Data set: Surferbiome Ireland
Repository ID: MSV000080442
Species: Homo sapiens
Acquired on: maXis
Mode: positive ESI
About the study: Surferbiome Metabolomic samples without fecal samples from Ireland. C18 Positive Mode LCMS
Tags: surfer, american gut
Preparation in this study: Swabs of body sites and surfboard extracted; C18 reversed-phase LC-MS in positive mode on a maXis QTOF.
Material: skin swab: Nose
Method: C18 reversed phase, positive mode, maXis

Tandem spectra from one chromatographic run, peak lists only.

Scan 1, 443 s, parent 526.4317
MZ=526.433; int=1000 / MZ=510.404; int=364 / MZ=509.405; int=555
MZ=506.385; int=209 / MZ=327.203; int=312 / MZ=283.264; int=209
MZ=279.236; int=207 / MZ=264.243; int=357 / MZ=263.238; int=297
MZ=245.225; int=528 / MZ=199.167; int=207 / MZ=177.111; int=222
MZ=133.086; int=551 / MZ=109.101; int=220

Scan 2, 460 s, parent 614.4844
MZ=614.481; int=1000 / MZ=612.479; int=249 / MZ=612.402; int=550
MZ=599.450; int=296 / MZ=597.458; int=324 / MZ=595.326; int=221
MZ=561.421; int=221 / MZ=437.357; int=193 / MZ=315.091; int=208
MZ=271.274; int=201 / MZ=261.114; int=350 / MZ=180.991; int=314
MZ=133.085; int=350 / MZ=89.058; int=267

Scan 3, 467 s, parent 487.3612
MZ=487.361; int=1000 / MZ=485.336; int=236 / MZ=469.346; int=414
MZ=467.349; int=225 / MZ=426.349; int=252 / MZ=425.343; int=263
MZ=323.257; int=374 / MZ=313.274; int=353 / MZ=231.126; int=236
MZ=214.119; int=255 / MZ=213.113; int=371 / MZ=201.144; int=260
MZ=175.095; int=284 / MZ=149.063; int=361

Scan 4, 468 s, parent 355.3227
MZ=353.284; int=968 / MZ=352.929; int=702 / MZ=337.328; int=660
MZ=331.296; int=649 / MZ=321.277; int=660 / MZ=319.301; int=1000
MZ=165.025; int=830 / MZ=149.133; int=638 / MZ=147.116; int=776
MZ=133.100; int=809 / MZ=125.126; int=809 / MZ=121.103; int=776
MZ=99.112; int=745 / MZ=89.908; int=670

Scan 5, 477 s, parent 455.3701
MZ=455.370; int=1000 / MZ=453.336; int=100 / MZ=452.290; int=98
MZ=437.345; int=147 / MZ=395.338; int=101 / MZ=331.241; int=96
MZ=271.208; int=97 / MZ=247.170; int=109 / MZ=191.183; int=154
MZ=187.145; int=101 / MZ=161.130; int=160 / MZ=155.021; int=102
MZ=142.129; int=104 / MZ=81.073; int=97

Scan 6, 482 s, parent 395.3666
MZ=395.367; int=1000 / MZ=378.332; int=201 / MZ=377.329; int=383
MZ=337.105; int=181 / MZ=262.262; int=162 / MZ=215.183; int=213
MZ=196.130; int=146 / MZ=195.122; int=254 / MZ=159.116; int=148
MZ=147.120; int=223 / MZ=141.095; int=181 / MZ=123.115; int=148
MZ=105.071; int=162 / MZ=89.059; int=152

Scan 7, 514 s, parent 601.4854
MZ=601.486; int=1000 / MZ=281.105; int=137 / MZ=267.091; int=129
MZ=247.014; int=139 / MZ=230.002; int=121 / MZ=229.001; int=516
MZ=214.987; int=239 / MZ=213.005; int=382 / MZ=210.991; int=109
MZ=198.010; int=104 / MZ=197.011; int=179 / MZ=194.997; int=300
MZ=179.002; int=181 / MZ=164.986; int=182

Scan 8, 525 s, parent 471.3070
MZ=471.308; int=1000 / MZ=469.385; int=227 / MZ=469.303; int=100
MZ=433.996; int=70 / MZ=413.370; int=67 / MZ=376.771; int=89
MZ=347.316; int=76 / MZ=284.270; int=72 / MZ=261.108; int=69
MZ=221.141; int=67 / MZ=173.154; int=70 / MZ=107.087; int=70
MZ=99.114; int=82 / MZ=89.058; int=74

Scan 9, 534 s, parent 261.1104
MZ=261.110; int=1000 / MZ=225.138; int=144 / MZ=210.163; int=121
MZ=209.151; int=105 / MZ=201.105; int=150 / MZ=192.075; int=135
MZ=189.130; int=117 / MZ=185.103; int=137 / MZ=174.827; int=103
MZ=157.122; int=146 / MZ=151.108; int=123 / MZ=150.067; int=103
MZ=147.835; int=112 / MZ=127.115; int=105

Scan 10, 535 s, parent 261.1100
MZ=261.110; int=1000 / MZ=256.789; int=63 / MZ=245.151; int=82
MZ=243.209; int=71 / MZ=225.144; int=93 / MZ=220.166; int=74
MZ=219.132; int=82 / MZ=193.079; int=69 / MZ=189.171; int=63
MZ=189.064; int=63 / MZ=184.101; int=66 / MZ=175.103; int=84
MZ=163.113; int=63 / MZ=109.111; int=93

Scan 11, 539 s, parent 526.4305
MZ=526.433; int=651 / MZ=524.423; int=330 / MZ=523.608; int=213
MZ=523.351; int=190 / MZ=511.418; int=196 / MZ=510.397; int=336
MZ=509.408; int=1000 / MZ=473.415; int=149 / MZ=381.458; int=147
MZ=328.206; int=295 / MZ=327.197; int=239 / MZ=271.255; int=250
MZ=133.088; int=362 / MZ=89.058; int=172

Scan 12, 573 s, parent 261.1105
MZ=261.114; int=1000 / MZ=225.168; int=120 / MZ=225.120; int=172
MZ=219.138; int=74 / MZ=217.069; int=156 / MZ=189.059; int=129
MZ=184.090; int=144 / MZ=177.147; int=166 / MZ=171.102; int=147
MZ=164.846; int=18 / MZ=150.079; int=193 / MZ=139.069; int=83
MZ=116.139; int=18 / MZ=81.072; int=141

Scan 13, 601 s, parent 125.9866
MZ=125.986; int=223 / MZ=120.974; int=171 / MZ=116.023; int=378
MZ=106.952; int=301 / MZ=85.962; int=207 / MZ=84.961; int=1000
